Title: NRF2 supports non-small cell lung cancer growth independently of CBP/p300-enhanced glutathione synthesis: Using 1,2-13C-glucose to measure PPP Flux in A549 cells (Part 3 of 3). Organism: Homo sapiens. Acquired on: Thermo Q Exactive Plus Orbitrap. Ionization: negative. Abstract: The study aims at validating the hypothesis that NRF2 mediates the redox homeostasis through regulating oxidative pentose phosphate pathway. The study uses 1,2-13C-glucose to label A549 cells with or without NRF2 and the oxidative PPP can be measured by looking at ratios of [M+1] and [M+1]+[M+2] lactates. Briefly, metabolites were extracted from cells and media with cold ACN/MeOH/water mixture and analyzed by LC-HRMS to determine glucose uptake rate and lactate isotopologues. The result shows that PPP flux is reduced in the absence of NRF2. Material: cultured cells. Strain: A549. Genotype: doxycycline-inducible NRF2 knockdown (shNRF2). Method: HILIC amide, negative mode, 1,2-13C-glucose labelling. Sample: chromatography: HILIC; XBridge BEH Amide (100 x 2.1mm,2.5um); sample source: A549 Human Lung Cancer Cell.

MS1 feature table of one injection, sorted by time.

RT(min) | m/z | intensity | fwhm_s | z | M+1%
10.89 | 89.023 | 1.5e6 | 7 | - | -
10.89 | 61.987 | 3.2e6 | 4 | - | -
10.90 | 130.086 | 5.4e5 | 1 | - | -
10.91 | 61.017 | 4.9e6 | 1 | - | -
10.91 | 119.034 | 5.0e5 | 3 | - | -
10.92 | 61.987 | 3.1e6 | 2 | - | -
10.92 | 129.055 | 3.8e5 | 19 | - | -
10.95 | 84.950 | 1.5e6 | 4 | - | -
10.95 | 89.023 | 1.5e6 | 3 | - | -
10.95 | 82.953 | 4.2e6 | 2 | - | -
10.96 | 130.086 | 5.9e5 | 13 | - | -
10.96 | 119.034 | 5.1e5 | 3 | - | -
10.96 | 142.019 | 6.8e5 | 29 | - | -
11.00 | 82.953 | 4.1e6 | 3 | - | -
11.00 | 135.020 | 4.7e5 | 4 | - | -
11.02 | 61.017 | 5.0e6 | 3 | - | -
11.02 | 73.028 | 5.0e5 | 33 | - | -
11.02 | 119.034 | 5.0e5 | 2 | - | -
11.05 | 89.023 | 1.5e6 | 5 | - | -
11.05 | 135.020 | 4.7e5 | 5 | - | -
11.05 | 82.953 | 4.3e6 | 5 | - | -
11.06 | 61.017 | 5.1e6 | 2 | - | -
11.07 | 119.034 | 5.2e5 | 2 | - | -
11.07 | 89.023 | 1.4e6 | 2 | - | -
11.09 | 61.017 | 4.9e6 | 1 | - | -
11.09 | 91.030 | 6.9e5 | 3 | - | -
11.10 | 119.016 | 6.4e5 | 3 | - | -
11.12 | 61.017 | 4.7e6 | 2 | - | -
11.12 | 89.023 | 1.5e6 | 1 | - | -
11.14 | 61.017 | 5.0e6 | 2 | - | -
11.14 | 84.950 | 1.5e6 | 9 | - | -
11.15 | 82.953 | 4.2e6 | 1 | - | -
11.15 | 119.016 | 7.0e5 | 2 | - | -
11.17 | 61.017 | 5.0e6 | 3 | - | -
11.18 | 218.006 | 3.6e5 | 248 | - | -
11.19 | 89.023 | 1.5e6 | 7 | - | -
11.19 | 119.016 | 6.9e5 | 2 | - | -
11.19 | 119.034 | 5.4e5 | 8 | - | -
11.19 | 123.901 | 4.0e5 | 18 | - | -
11.20 | 82.953 | 4.2e6 | 1 | - | -
11.21 | 89.023 | 1.3e6 | 2 | - | -
11.22 | 202.987 | 4.0e5 | 285 | - | -
11.23 | 82.953 | 4.2e6 | 2 | - | -
11.23 | 119.016 | 6.5e5 | 6 | - | -
11.24 | 61.017 | 4.9e6 | 1 | - | -
11.24 | 135.020 | 4.1e5 | 3 | - | -
11.26 | 91.030 | 6.9e5 | 12 | - | -
11.27 | 135.020 | 4.4e5 | 4 | - | -
11.29 | 82.953 | 4.0e6 | 2 | - | -
11.30 | 61.017 | 5.0e6 | 2 | - | -
11.30 | 127.000 | 1.2e6 | 5 | - | -
11.30 | 130.086 | 5.7e5 | 5 | - | -
11.32 | 61.017 | 4.9e6 | 1 | - | -
11.32 | 82.953 | 4.2e6 | 5 | - | -
11.32 | 133.013 | 2.6e6 | 92 | - | -
11.32 | 135.020 | 4.1e5 | 2 | - | -
11.33 | 115.039 | 4.8e5 | 144 | - | -
11.34 | 129.055 | 4.1e5 | 34 | - | -
11.34 | 61.017 | 5.0e6 | 1 | - | -
11.36 | 119.016 | 6.6e5 | 5 | - | -
11.37 | 135.020 | 3.8e5 | 2 | - | -
11.38 | 61.017 | 4.7e6 | 2 | - | -
11.38 | 82.953 | 4.1e6 | 2 | - | -
11.38 | 119.034 | 5.7e5 | 10 | - | -
11.38 | 135.020 | 4.3e5 | 6 | - | -
11.40 | 82.953 | 4.2e6 | 1 | - | -
11.41 | 116.971 | 3.4e5 | 11 | - | -
11.41 | 61.987 | 3.0e6 | 15 | - | -
11.41 | 130.086 | 5.3e5 | 12 | - | -
11.42 | 119.034 | 4.9e5 | 1 | - | -
11.42 | 89.023 | 1.4e6 | 1 | - | -
11.43 | 119.016 | 6.5e5 | 4 | - | -
11.43 | 157.086 | 3.5e5 | 59 | 1 | 8
11.44 | 61.017 | 4.7e6 | 2 | - | -
11.45 | 82.953 | 4.1e6 | 2 | - | -
11.45 | 142.019 | 6.5e5 | 35 | - | -
11.45 | 119.034 | 5.8e5 | 2 | - | -
11.48 | 82.953 | 4.1e6 | 1 | - | -
11.48 | 89.023 | 1.5e6 | 4 | - | -
11.48 | 135.020 | 3.8e5 | 2 | - | -
11.49 | 61.017 | 5.0e6 | 1 | - | -
11.49 | 119.016 | 6.4e5 | 3 | - | -
11.52 | 135.020 | 3.7e5 | 6 | - | -
11.54 | 61.017 | 4.7e6 | 1 | - | -
11.55 | 119.034 | 5.7e5 | 6 | - | -
11.56 | 61.017 | 5.0e6 | 2 | - | -
11.56 | 82.953 | 4.2e6 | 3 | - | -
11.56 | 127.000 | 1.2e6 | 12 | - | -
11.57 | 89.023 | 1.5e6 | 4 | - | -
11.57 | 61.017 | 5.0e6 | 3 | - | -
11.57 | 119.034 | 5.2e5 | 4 | - | -
11.58 | 119.016 | 6.6e5 | 20 | - | -
11.60 | 89.023 | 1.4e6 | 4 | - | -
11.60 | 130.086 | 4.8e5 | 3 | - | -
11.63 | 135.020 | 3.7e5 | 4 | - | -
11.65 | 82.953 | 4.2e6 | 2 | - | -
11.65 | 61.987 | 3.1e6 | 20 | - | -
11.66 | 61.017 | 4.9e6 | 3 | - | -
11.66 | 84.950 | 1.5e6 | 3 | - | -
11.69 | 89.023 | 1.5e6 | 2 | - | -
11.70 | 135.020 | 3.3e5 | 2 | - | -
11.73 | 61.017 | 5.0e6 | 1 | - | -
11.74 | 82.953 | 4.4e6 | 2 | - | -
11.74 | 84.950 | 1.6e6 | 15 | - | -
11.74 | 89.023 | 1.5e6 | 10 | - | -
11.74 | 129.055 | 3.7e5 | 7 | - | -
11.75 | 135.020 | 3.6e5 | 3 | - | -
11.78 | 82.953 | 4.4e6 | 1 | - | -
11.78 | 135.020 | 3.5e5 | 4 | - | -
11.80 | 73.028 | 5.4e5 | 17 | - | -
11.81 | 130.086 | 4.7e5 | 12 | - | -
11.81 | 82.953 | 4.1e6 | 2 | - | -
11.84 | 127.000 | 1.0e6 | 3 | - | -
11.85 | 82.953 | 4.3e6 | 1 | - | -
11.85 | 129.055 | 3.6e5 | 2 | - | -
11.86 | 135.020 | 3.3e5 | 4 | - | -
11.87 | 129.055 | 3.6e5 | 1 | - | -
11.88 | 82.953 | 4.3e6 | 1 | - | -
11.89 | 61.017 | 5.0e6 | 1 | - | -
11.90 | 61.017 | 5.0e6 | 1 | - | -
11.91 | 89.023 | 1.5e6 | 2 | - | -
11.92 | 73.028 | 4.9e5 | 11 | - | -
11.93 | 89.023 | 1.5e6 | 3 | - | -
11.93 | 127.000 | 1.0e6 | 2 | - | -
11.93 | 119.034 | 5.6e5 | 20 | - | -
11.94 | 135.020 | 3.6e5 | 4 | - | -
11.96 | 127.000 | 1.2e6 | 13 | - | -
11.98 | 61.017 | 5.0e6 | 3 | - | -
11.98 | 82.953 | 4.3e6 | 4 | - | -
11.98 | 89.023 | 1.4e6 | 2 | - | -
11.98 | 157.086 | 3.1e5 | 16 | - | -
11.99 | 119.016 | 7.0e5 | 5 | 1 | 4
12.00 | 91.030 | 6.9e5 | 23 | - | -
12.01 | 135.020 | 3.6e5 | 4 | - | -
12.01 | 82.953 | 4.2e6 | 2 | - | -
12.02 | 89.023 | 1.4e6 | 3 | - | -
12.04 | 119.034 | 5.7e5 | 7 | - | -
12.06 | 82.953 | 4.4e6 | 3 | - | -
12.06 | 135.020 | 3.1e5 | 2 | - | -
12.12 | 82.953 | 4.3e6 | 3 | - | -
12.12 | 89.023 | 1.5e6 | 2 | - | -
12.13 | 61.987 | 3.1e6 | 8 | - | -
12.13 | 135.020 | 3.5e5 | 7 | - | -
12.14 | 119.034 | 5.6e5 | 7 | 1 | 6
12.14 | 84.950 | 1.6e6 | 13 | - | -
12.17 | 82.953 | 4.3e6 | 1 | - | -
12.17 | 89.023 | 1.5e6 | 3 | - | -
12.17 | 127.000 | 9.8e5 | 1 | - | -
12.19 | 82.953 | 4.4e6 | 5 | - | -
12.20 | 89.023 | 1.4e6 | 2 | - | -
12.20 | 119.016 | 6.6e5 | 11 | - | -
12.23 | 119.034 | 5.4e5 | 4 | - | -
12.26 | 135.020 | 3.1e5 | 6 | - | -
12.30 | 119.016 | 7.1e5 | 7 | - | -
12.30 | 135.020 | 3.0e5 | 2 | - | -
12.30 | 89.023 | 1.5e6 | 4 | - | -
12.33 | 119.034 | 6.1e5 | 7 | 1 | 9
12.36 | 84.950 | 1.6e6 | 7 | - | -
12.37 | 82.953 | 4.5e6 | 4 | - | -
12.37 | 89.023 | 1.6e6 | 4 | - | -
12.45 | 89.023 | 1.7e6 | 5 | - | -
12.45 | 82.953 | 4.7e6 | 3 | - | -
12.45 | 119.016 | 6.8e5 | 10 | - | -
12.46 | 88.039 | 1.2e6 | 6 | - | -
12.47 | 84.950 | 1.7e6 | 7 | - | -
12.47 | 135.020 | 3.1e5 | 6 | - | -
12.49 | 91.030 | 6.9e5 | 3 | - | -
12.50 | 82.953 | 4.4e6 | 1 | - | -
12.51 | 119.016 | 7.1e5 | 2 | - | -
12.53 | 127.000 | 1.3e6 | 3 | - | -
12.53 | 82.953 | 4.8e6 | 2 | - | -
12.53 | 89.023 | 1.5e6 | 3 | - | -
12.53 | 135.020 | 3.3e5 | 5 | - | -
12.55 | 82.953 | 4.6e6 | 1 | - | -
12.55 | 89.023 | 1.5e6 | 2 | - | -
12.56 | 88.039 | 1.2e6 | 2 | - | -
12.58 | 82.953 | 4.9e6 | 3 | - | -
12.60 | 135.020 | 3.3e5 | 3 | - | -
12.60 | 88.039 | 1.2e6 | 3 | - | -
12.60 | 119.016 | 6.9e5 | 2 | - | -
12.61 | 82.953 | 4.6e6 | 2 | - | -
12.63 | 89.023 | 1.7e6 | 5 | - | -
12.63 | 135.020 | 3.3e5 | 1 | - | -
12.63 | 88.039 | 1.2e6 | 2 | - | -
12.64 | 91.030 | 7.5e5 | 9 | - | -
12.64 | 82.953 | 4.8e6 | 3 | - | -
12.67 | 116.971 | 3.5e5 | 21 | - | -
12.67 | 89.023 | 1.7e6 | 2 | - | -
12.68 | 129.055 | 4.2e5 | 49 | - | -
12.70 | 135.020 | 3.3e5 | 6 | - | -
12.70 | 89.023 | 1.6e6 | 2 | - | -
12.72 | 84.950 | 1.9e6 | 5 | - | -
12.74 | 116.971 | 4.0e5 | 3 | - | -
12.77 | 116.971 | 4.2e5 | 11 | - | -
12.77 | 84.950 | 1.9e6 | 3 | - | -
12.77 | 88.039 | 1.2e6 | 7 | - | -
12.81 | 89.023 | 1.8e6 | 3 | - | -
12.81 | 127.000 | 1.6e6 | 8 | - | -
12.81 | 91.030 | 8.2e5 | 18 | - | -
12.81 | 115.039 | 5.2e5 | 76 | - | -
